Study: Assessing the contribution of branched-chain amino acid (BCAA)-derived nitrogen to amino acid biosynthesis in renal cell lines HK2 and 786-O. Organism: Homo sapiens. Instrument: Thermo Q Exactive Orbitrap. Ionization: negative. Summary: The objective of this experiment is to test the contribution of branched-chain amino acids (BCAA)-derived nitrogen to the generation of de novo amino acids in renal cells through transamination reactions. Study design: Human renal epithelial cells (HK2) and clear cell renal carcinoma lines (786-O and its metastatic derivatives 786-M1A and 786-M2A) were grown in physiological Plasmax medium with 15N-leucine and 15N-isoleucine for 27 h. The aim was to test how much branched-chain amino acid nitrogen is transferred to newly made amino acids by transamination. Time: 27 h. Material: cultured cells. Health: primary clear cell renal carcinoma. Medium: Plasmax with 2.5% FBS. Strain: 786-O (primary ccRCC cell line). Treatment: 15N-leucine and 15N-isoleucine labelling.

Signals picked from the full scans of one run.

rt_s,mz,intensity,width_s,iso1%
443,335.049,6.3e5,14,16
443,168.024,5.3e5,20,14
443,288.908,4.5e5,45,-
443,149.045,2.9e5,24,-
443,166.013,2.7e5,21,-
444,165.005,2.5e5,23,-
444,76.970,2.2e5,37,-
444,224.979,9.7e4,19,-
446,286.911,1.0e6,48,-
446,172.957,9.2e5,15,-
446,203.092,2.5e5,41,12
446,135.971,1.6e5,36,-
446,153.981,1.4e5,19,-
446,168.018,1.4e5,20,-
446,207.066,1.0e5,18,-
446,189.003,9.5e4,19,-
447,228.054,7.3e5,20,7
447,182.032,5.9e5,19,7
448,197.807,2.4e5,9,-
448,195.810,2.1e5,6,-
448,268.901,1.7e5,41,-
448,199.805,1.2e5,6,-
448,364.889,1.2e5,35,-
449,114.936,1.8e5,16,-
451,102.056,3.9e5,32,-
451,287.911,1.7e5,44,-
453,92.021,1.7e5,217,-
454,96.977,2.3e5,46,-
458,84.009,3.6e5,8,-
458,95.980,3.1e5,6,-
459,197.807,1.4e5,6,-
459,219.186,9.8e4,192,-
459,323.091,8.6e4,23,-
461,76.970,2.5e5,19,-
462,102.056,7.9e5,20,-
463,84.009,3.4e5,5,-
465,127.897,3.2e5,34,-
465,111.020,2.5e5,15,-
465,155.009,1.1e5,20,-
465,203.053,8.6e4,26,-
466,219.045,1.0e6,29,8
466,231.017,1.4e5,19,-
467,269.941,1.9e5,15,-
467,278.055,1.2e5,16,-
468,125.900,7.5e5,103,-
468,218.051,2.0e5,29,-
468,164.038,1.8e5,20,-
468,221.150,8.6e4,123,-
470,254.033,1.4e5,24,-
470,173.000,1.4e5,24,-
472,221.800,2.8e5,72,-
473,260.997,1.5e5,33,-
475,121.029,7.1e5,6,-
476,122.976,8.3e5,5,-
476,170.833,7.8e5,5,-
476,293.175,7.7e5,5,18
476,111.020,7.6e5,4,-
476,114.056,6.8e5,37,-
476,136.891,5.8e5,5,-
476,246.057,5.7e5,5,-
476,138.019,5.1e5,27,-
476,140.986,5.0e5,5,-
476,217.029,4.4e5,5,-
476,138.860,3.8e5,5,-
476,146.046,3.4e5,6,-
476,176.056,3.3e5,5,-
476,146.966,3.2e5,52,-
476,85.029,3.1e5,62,-
476,256.059,2.9e5,8,-
476,281.150,2.6e5,5,-
476,135.971,2.5e5,115,-
476,187.097,2.5e5,5,-
476,182.075,2.4e5,30,-
476,135.894,2.3e5,5,-
476,191.056,2.1e5,5,-
476,244.067,2.0e5,33,-
476,148.061,2.0e5,5,-
476,112.017,1.9e5,5,-
476,230.043,1.9e5,4,-
476,130.087,1.8e5,5,-
476,174.829,1.6e5,4,-
476,216.087,1.5e5,5,-
476,160.061,1.5e5,6,-
476,265.148,1.4e5,9,-
476,131.084,1.3e5,5,-
476,126.905,1.2e5,20,-
476,190.072,1.1e5,6,-
476,96.960,1.0e5,8,-
476,215.092,1.0e5,6,-
476,163.061,9.6e4,82,-
476,231.087,9.5e4,8,-
476,176.843,9.4e4,6,-
476,311.168,8.6e4,8,-
477,179.025,3.0e5,22,-
477,76.970,2.6e5,10,-
477,262.995,1.5e5,34,-
478,223.798,3.8e5,71,-
478,225.795,2.0e5,72,-
478,80.917,1.5e5,54,-
478,308.182,9.9e4,29,-
480,165.019,6.4e5,8,-
480,188.939,1.3e5,69,-
483,90.971,3.0e5,63,-
483,294.903,1.4e5,59,-
483,173.093,1.3e5,25,-
483,174.085,1.3e5,22,-
483,379.256,9.2e4,33,-
485,334.896,1.3e5,53,-
487,228.931,2.8e5,68,-
489,140.919,1.0e5,78,-
489,268.133,8.7e4,22,-
490,318.096,5.9e5,22,11
490,357.097,1.9e5,25,-
490,316.080,1.4e5,27,-
490,324.116,1.3e5,19,-
490,252.884,1.2e5,79,-
491,282.119,3.0e5,34,-
491,76.970,2.5e5,14,-
492,192.087,3.4e5,24,8
494,95.980,3.8e5,47,-
494,345.115,2.0e5,24,-
494,344.040,8.8e4,19,-
495,360.151,1.2e5,18,-
495,219.184,9.4e4,183,-
496,195.097,8.8e4,24,-
497,240.046,1.6e5,23,-
497,357.151,9.1e4,14,-
499,200.054,4.5e5,21,9
499,461.198,1.5e5,15,-
500,105.936,2.4e5,22,-
500,263.049,2.2e5,20,-
500,379.133,1.3e5,15,-
501,84.009,4.2e5,46,-
501,216.830,2.1e5,151,-
503,352.037,5.0e5,19,12
503,221.066,1.4e5,19,-
503,93.019,1.2e5,82,-
503,231.109,9.7e4,20,-
504,138.019,5.0e5,5,-
504,76.970,2.5e5,11,-
504,162.960,2.3e5,76,-
504,116.934,1.2e5,206,-
504,142.917,9.9e4,83,-
505,214.832,5.2e5,157,-
505,310.902,1.5e5,63,-
505,160.061,1.5e5,27,-
505,306.018,1.3e5,24,-
505,233.924,1.1e5,74,-
506,114.936,2.5e5,79,-
506,152.997,1.1e5,21,-
508,358.135,6.9e5,23,14
508,140.978,8.6e4,77,-
509,254.882,1.2e5,76,-
509,294.991,9.4e4,19,-
510,215.681,2.7e5,33,-
510,414.047,1.7e5,20,-
513,76.970,2.4e5,13,-
513,209.009,8.7e4,20,-
514,647.050,2.0e5,57,41
516,215.676,6.6e5,31,43
516,259.012,2.3e5,34,-
516,94.038,1.5e5,211,-
516,168.050,9.4e4,191,-
518,138.019,5.2e5,13,-
518,324.018,3.5e5,34,45
518,80.917,1.6e5,20,-
519,124.007,2.9e5,4,-
521,93.019,1.0e5,25,-
521,333.050,9.6e4,18,-
523,119.054,4.5e5,6,-
523,182.049,3.4e5,18,-
523,76.970,2.5e5,11,-
523,203.092,1.3e5,24,-
523,300.039,1.2e5,16,-
523,158.043,1.2e5,15,-
523,334.012,1.1e5,23,-
523,245.997,1.0e5,10,-
523,94.993,9.5e4,41,-
523,219.166,8.8e4,196,-
524,259.091,4.4e5,10,9
524,201.076,2.7e5,20,-
524,203.028,1.7e5,11,-
525,89.024,4.9e5,49,-
525,179.049,4.6e5,18,8
525,101.024,2.9e5,35,-
525,369.993,2.3e5,15,17
525,167.057,1.2e5,178,-
526,293.015,1.5e5,14,25
528,90.971,4.1e5,44,-
528,203.056,2.6e5,20,-
528,294.013,1.1e5,15,-
528,359.112,9.7e4,14,-
528,290.088,9.6e4,15,-
529,212.834,4.9e5,151,-
529,265.047,4.6e5,9,-
530,208.984,5.1e5,33,-
530,308.098,2.9e5,19,12
530,196.998,8.7e4,18,-
531,124.021,3.3e5,8,-
533,407.134,1.7e5,24,-
